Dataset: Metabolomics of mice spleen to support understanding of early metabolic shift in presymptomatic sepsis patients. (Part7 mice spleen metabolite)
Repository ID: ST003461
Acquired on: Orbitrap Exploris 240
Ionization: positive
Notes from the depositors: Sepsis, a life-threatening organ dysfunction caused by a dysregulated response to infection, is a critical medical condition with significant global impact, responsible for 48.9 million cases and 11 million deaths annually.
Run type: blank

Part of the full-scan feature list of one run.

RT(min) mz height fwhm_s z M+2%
14.75 253.946 6.3e4 7 - -
14.75 556.442 6.0e4 8 - -
14.75 230.890 5.7e4 12 - -
14.76 653.407 6.4e4 13 - -
14.76 177.112 6.3e4 5 - -
14.79 148.097 6.9e4 19 - -
14.79 220.935 5.4e4 6 - -
14.80 413.382 8.8e4 5 - -
14.80 467.301 8.7e4 15 - -
14.80 200.164 7.2e4 7 - -
14.80 197.117 7.1e4 16 - -
14.80 207.174 6.1e4 9 - -
14.80 328.011 6.1e4 19 - -
14.80 135.102 5.8e4 6 - -
14.80 256.300 5.5e4 9 - -
14.81 106.086 6.3e4 29 - -
14.81 319.284 6.1e4 22 - -
14.81 184.144 5.7e4 6 - -
14.81 163.112 5.7e4 5 - -
14.82 587.868 7.5e4 13 - -
14.82 168.102 6.9e4 12 - -
14.82 129.091 5.6e4 4 - -
14.82 431.777 5.6e4 7 - -
14.82 216.086 5.2e4 4 - -
14.83 412.378 2.8e5 9 - -
14.83 318.264 8.3e4 4 - -
14.83 380.301 7.0e4 8 - -
14.83 609.881 6.2e4 4 - -
14.83 402.358 6.0e4 5 - -
14.83 313.178 5.8e4 7 - -
14.83 336.311 5.4e4 4 - -
14.84 489.315 8.1e4 8 - -
14.84 513.416 5.8e4 8 - -
14.84 309.227 5.6e4 6 - -
14.84 241.142 5.4e4 8 - -
14.84 211.094 5.3e4 8 - -
14.85 521.828 8.3e4 19 - -
14.85 440.869 5.5e4 6 - -
14.85 144.102 5.3e4 5 - -
14.86 311.294 4.8e4 5 - -
14.87 631.894 5.9e4 5 - -
14.88 566.570 5.7e4 17 - -
14.88 237.221 5.7e4 4 - -
14.89 175.148 6.6e4 5 - -
14.89 608.385 6.0e4 11 - -
14.91 242.211 8.6e4 7 - -
14.91 282.204 7.1e4 13 - -
14.91 267.268 5.4e4 7 - -
14.92 630.193 1.3e5 7 - -
14.92 230.183 6.8e4 22 - -
14.92 452.395 6.2e4 5 - -
14.93 305.245 7.1e4 5 - -
14.93 207.174 6.2e4 6 - -
